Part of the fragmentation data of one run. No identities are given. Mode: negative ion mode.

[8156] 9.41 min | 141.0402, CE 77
TOP (60-100%): 59.0139

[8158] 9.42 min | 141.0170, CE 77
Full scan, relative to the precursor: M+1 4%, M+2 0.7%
TOP (60-100%): 59.0139

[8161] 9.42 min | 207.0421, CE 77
TOP (60-100%): 61.9884
MID (5-25%): 76.0318 / 122.0645
LOW (0-5%): 74.2162 / 110.2733 / 110.4468

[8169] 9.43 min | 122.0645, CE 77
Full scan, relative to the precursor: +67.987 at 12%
TOP (60-100%): 76.0316
MID (5-25%): 122.0645
LOW (0-5%): 61.9887 / 92.0394 / 113.0610

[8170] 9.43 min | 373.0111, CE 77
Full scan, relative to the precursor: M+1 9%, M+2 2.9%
TOP (60-100%): 59.0139 / 127.0012
HIGH (25-60%): 141.0172
MID (5-25%): 51.1266 / 55.2501 / 56.7125 / 65.2204 / 110.6709 / 118.4503 / 186.2702

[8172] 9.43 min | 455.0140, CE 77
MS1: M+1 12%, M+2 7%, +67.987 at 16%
TOP (60-100%): 59.0141 / 127.0017 / 141.0175
MID (5-25%): 59.8873 / 112.0374 / 212.1371

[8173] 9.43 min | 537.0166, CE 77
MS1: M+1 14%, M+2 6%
TOP (60-100%): 59.0141 / 127.0017 / 141.0172
MID (5-25%): 299.1792 / 299.2612 / 312.2406

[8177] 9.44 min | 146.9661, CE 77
TOP (60-100%): 61.9885
LOW (0-5%): 45.9936 / 60.9216 / 146.9673

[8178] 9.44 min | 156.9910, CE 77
TOP (60-100%): 59.0139
MID (5-25%): 112.9223
LOW (0-5%): 103.7673

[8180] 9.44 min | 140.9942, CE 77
TOP (60-100%): 59.0139

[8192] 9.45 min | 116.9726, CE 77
TOP (60-100%): 59.0140 / 87.4888 / 99.9262
HIGH (25-60%): 50.5918 / 53.0986 / 64.5059 / 72.3195 / 85.5747

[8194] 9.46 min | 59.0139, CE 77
TOP (60-100%): 59.0141
MID (5-25%): 56.9537

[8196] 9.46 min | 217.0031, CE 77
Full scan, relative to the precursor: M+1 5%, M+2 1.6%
TOP (60-100%): 59.0139
HIGH (25-60%): 174.9925
MID (5-25%): 217.0041
LOW (0-5%): 51.4697 / 52.4677 / 73.7133

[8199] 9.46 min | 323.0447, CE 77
TOP (60-100%): 280.9985 / 299.0091
MID (5-25%): 76.9702 / 124.8448 / 154.9472

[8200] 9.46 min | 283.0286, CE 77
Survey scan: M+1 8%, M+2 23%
TOP (60-100%): 59.0140 / 201.0262
MID (5-25%): 156.0691 / 253.2804

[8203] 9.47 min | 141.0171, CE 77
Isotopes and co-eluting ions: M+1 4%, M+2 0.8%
TOP (60-100%): 59.0139

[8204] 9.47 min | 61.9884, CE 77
TOP (60-100%): 61.9885
MID (5-25%): 45.9935

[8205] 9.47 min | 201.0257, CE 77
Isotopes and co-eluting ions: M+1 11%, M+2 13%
TOP (60-100%): 59.0139
MID (5-25%): 157.0363 / 201.0259
LOW (0-5%): 113.9158 / 119.0172

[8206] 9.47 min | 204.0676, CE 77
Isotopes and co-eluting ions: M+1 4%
TOP (60-100%): 76.0315 / 122.0646
MID (5-25%): 46.6349 / 68.3034 / 69.1167 / 94.3024

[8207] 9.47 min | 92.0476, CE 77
TOP (60-100%): 92.0477
MID (5-25%): 45.9083 / 60.9386 / 65.0148

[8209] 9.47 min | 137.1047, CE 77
TOP (60-100%): 137.1049
MID (5-25%): 76.9703 / 93.0342 / 94.9807

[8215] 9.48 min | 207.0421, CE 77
TOP (60-100%): 61.9885
MID (5-25%): 76.0316 / 122.0648
LOW (0-5%): 79.0596 / 152.9522 / 183.1904

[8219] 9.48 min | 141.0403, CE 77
TOP (60-100%): 59.0139

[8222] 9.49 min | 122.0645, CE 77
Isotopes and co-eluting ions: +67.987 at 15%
TOP (60-100%): 76.0316
MID (5-25%): 61.9886 / 122.0648
LOW (0-5%): 49.9432

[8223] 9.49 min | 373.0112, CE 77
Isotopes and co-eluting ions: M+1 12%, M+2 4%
TOP (60-100%): 59.0139 / 127.0014
HIGH (25-60%): 141.0173
MID (5-25%): 153.9279 / 239.9692 / 275.3043

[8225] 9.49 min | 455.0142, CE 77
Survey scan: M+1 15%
TOP (60-100%): 59.0140 / 127.0018 / 141.0176
HIGH (25-60%): 319.8120

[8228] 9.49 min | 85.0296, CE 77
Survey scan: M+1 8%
TOP (60-100%): 51.2154 / 85.0299

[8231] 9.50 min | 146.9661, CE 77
TOP (60-100%): 61.9885
LOW (0-5%): 45.9935

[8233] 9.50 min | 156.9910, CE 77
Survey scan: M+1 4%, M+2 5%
TOP (60-100%): 59.0139
LOW (0-5%): 99.0227 / 108.0748

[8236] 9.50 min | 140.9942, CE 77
TOP (60-100%): 59.0139

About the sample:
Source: Escherichia coli
Acquired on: Thermo Orbitrap Exploris 240
Dose: 4x MIC
Time: 2 h
Strain: clinical isolate
Material: bacterial cell pellet
Dataset: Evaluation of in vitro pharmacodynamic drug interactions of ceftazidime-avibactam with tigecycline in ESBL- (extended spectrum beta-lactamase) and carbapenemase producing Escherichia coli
